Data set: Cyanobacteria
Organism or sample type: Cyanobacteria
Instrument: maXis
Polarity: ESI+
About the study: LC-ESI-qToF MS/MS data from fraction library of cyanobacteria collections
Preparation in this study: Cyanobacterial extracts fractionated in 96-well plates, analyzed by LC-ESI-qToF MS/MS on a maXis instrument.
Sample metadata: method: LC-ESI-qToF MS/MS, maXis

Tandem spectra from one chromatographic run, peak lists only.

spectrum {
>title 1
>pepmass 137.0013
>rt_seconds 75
90.981/0.08, 97.957/0.10, 97.994/0.43, 98.982/0.09, 99.997/0.07
106.874/0.09, 106.975/0.10, 106.998/0.47, 107.993/0.09, 115.963/0.07
116.004/1.00, 116.928/0.09, 116.973/0.05, 118.008/0.07, 118.907/0.09
118.990/0.09, 124.969/0.07, 125.009/0.08, 133.972/0.07, 134.938/0.15
135.078/0.06
}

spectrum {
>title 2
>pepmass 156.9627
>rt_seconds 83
95.976/0.06, 97.955/0.06, 97.994/0.31, 98.994/0.07, 106.998/0.43
107.999/0.12, 109.993/0.05, 116.003/1.00, 116.977/0.06, 117.002/0.07
117.042/0.06, 117.998/0.05, 118.922/0.06, 118.938/0.05, 124.024/0.06
124.971/0.12, 125.010/0.15, 125.967/0.06, 126.010/0.06, 133.031/0.05
133.978/0.10, 134.977/0.15, 137.001/0.20, 137.999/0.11, 142.986/0.08
146.006/0.40, 148.001/0.06, 155.081/0.05
}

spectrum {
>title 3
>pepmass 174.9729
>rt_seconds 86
97.993/0.33, 98.990/0.06, 106.998/0.83, 107.995/0.13, 110.993/0.06
115.965/0.05, 116.004/1.00, 117.003/0.09, 124.970/0.05, 125.008/0.30
128.951/0.05, 129.001/0.05, 132.965/0.07, 134.979/0.16, 135.982/0.05
137.000/0.43, 137.022/0.07, 137.039/0.07, 138.952/0.11, 138.993/0.07
146.005/0.47, 147.005/0.11, 156.962/0.35, 157.961/0.07, 158.002/0.07
158.113/0.05, 158.960/0.08, 174.970/0.28
}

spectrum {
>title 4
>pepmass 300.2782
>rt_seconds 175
81.059/0.09, 114.087/0.08, 128.121/0.08, 135.078/0.07, 140.141/0.14
141.142/0.07, 141.164/0.12, 147.116/0.08, 171.129/0.08, 178.968/0.07
184.961/0.09, 194.909/0.07, 208.171/0.10, 213.038/0.07, 219.102/0.07
220.103/0.12, 223.090/0.07, 245.085/0.08, 256.036/0.07, 257.246/0.12
265.167/0.07, 267.073/0.09, 272.102/0.08, 277.089/0.08, 288.113/0.08
298.056/0.10, 298.200/0.08, 300.276/1.00
}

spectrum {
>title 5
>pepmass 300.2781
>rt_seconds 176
105.071/0.05, 109.060/0.04, 118.069/0.05, 140.138/0.07, 165.165/0.04
174.949/0.05, 194.096/0.04, 212.080/0.04, 212.913/0.05, 219.101/0.13
220.102/0.18, 221.111/0.05, 223.135/0.05, 230.103/0.07, 232.925/0.06
238.105/0.05, 240.985/0.06, 254.078/0.04, 264.134/0.05, 264.237/0.04
274.092/0.04, 278.077/0.04, 282.161/0.04, 292.141/0.05, 298.131/0.15
298.155/0.07, 298.207/0.05, 300.276/1.00
}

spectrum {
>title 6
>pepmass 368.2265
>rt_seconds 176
107.088/0.10, 108.081/0.08, 117.067/0.10, 121.064/0.10, 131.083/0.12
133.061/0.09, 143.083/0.08, 152.060/0.09, 153.063/0.09, 162.127/0.08
166.065/0.08, 174.129/0.14, 219.066/0.07, 261.047/0.08, 266.043/0.09
271.102/0.07, 282.144/0.08, 288.230/0.09, 294.206/0.08, 299.081/0.08
300.080/0.08, 308.214/0.09, 333.122/0.08, 335.053/0.08, 348.191/0.11
350.216/0.16, 366.210/0.17, 368.224/1.00
}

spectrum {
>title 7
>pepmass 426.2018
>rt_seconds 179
135.045/0.09, 144.083/0.12, 147.080/0.10, 162.079/0.11, 168.104/0.09
188.141/0.09, 192.971/0.10, 210.157/0.11, 212.974/0.10, 219.111/0.08
221.084/0.13, 225.064/0.13, 229.113/0.10, 239.095/0.08, 243.101/0.09
247.130/0.10, 292.158/0.09, 297.120/0.12, 313.152/0.10, 331.188/0.09
336.085/0.10, 347.076/0.09, 352.298/0.09, 376.282/0.09, 393.220/0.20
423.228/0.15, 424.198/0.13, 426.201/1.00
}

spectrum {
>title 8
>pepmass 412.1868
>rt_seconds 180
151.829/0.03, 161.097/0.03, 167.078/0.03, 179.083/0.03, 197.933/0.03
199.051/0.03, 205.106/0.03, 219.064/0.03, 220.117/0.04, 230.124/0.03
262.087/0.03, 263.118/0.03, 286.069/0.03, 291.760/0.03, 295.175/0.03
300.266/0.03, 305.163/0.04, 308.059/0.03, 316.872/0.03, 317.210/0.04
333.717/0.03, 335.002/0.03, 364.180/0.04, 376.237/0.03, 409.212/0.08
410.229/0.06, 410.264/0.14, 412.183/1.00
}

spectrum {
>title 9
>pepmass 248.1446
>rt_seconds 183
95.013/0.06, 114.952/0.09, 136.993/0.06, 151.004/0.06, 159.053/0.06
166.131/0.06, 168.918/0.06, 178.056/0.07, 181.087/0.06, 182.119/0.09
188.089/0.13, 192.085/0.07, 194.096/0.13, 195.097/0.07, 196.086/0.06
197.046/0.08, 198.098/0.07, 203.039/0.06, 204.093/0.06, 214.056/0.09
234.041/0.07, 238.099/0.06, 238.210/0.10, 242.084/0.06, 245.855/0.06
246.188/0.16, 246.227/0.11, 248.141/1.00
}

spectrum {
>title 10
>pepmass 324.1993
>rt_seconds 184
91.052/0.08, 111.044/0.09, 121.099/0.07, 122.018/0.08, 160.136/0.07
174.047/0.07, 175.083/0.08, 189.041/0.08, 189.125/0.07, 217.119/0.07
224.098/0.08, 242.003/0.09, 245.088/0.07, 245.116/0.08, 247.134/0.09
263.303/0.08, 265.128/0.09, 288.228/0.21, 297.177/0.07, 299.222/0.10
305.177/0.09, 306.180/0.07, 309.199/0.08, 313.247/0.09, 322.171/0.16
322.233/0.12, 322.268/0.17, 324.197/1.00
}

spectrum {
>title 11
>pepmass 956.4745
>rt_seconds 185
271.203/0.06, 278.047/0.05, 293.139/0.05, 313.071/0.06, 329.174/0.06
330.168/0.06, 411.258/0.06, 411.998/0.06, 447.116/0.07, 455.076/0.07
481.240/0.05, 488.300/0.06, 502.235/0.06, 563.243/0.07, 565.251/0.05
567.325/0.06, 637.591/0.06, 640.378/0.06, 643.247/0.06, 667.238/0.06
691.825/0.06, 712.739/0.06, 731.345/0.06, 759.368/0.09, 851.383/0.08
866.433/0.06, 939.218/0.06, 956.464/1.00
}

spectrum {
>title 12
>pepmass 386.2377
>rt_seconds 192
118.063/0.03, 132.080/0.03, 190.121/0.06, 227.147/0.05, 230.151/0.03
254.157/0.02, 260.165/0.04, 270.150/0.05, 284.165/0.06, 302.177/0.53
303.180/0.09, 304.173/0.04, 332.200/0.02, 333.186/0.03, 334.263/0.03
350.212/0.05, 351.244/0.02, 352.264/0.08, 366.237/0.06, 368.225/0.42
369.225/0.08, 370.222/0.05, 370.273/0.09, 371.229/0.04, 371.279/0.03
384.228/0.09, 384.252/0.13, 386.235/1.00
}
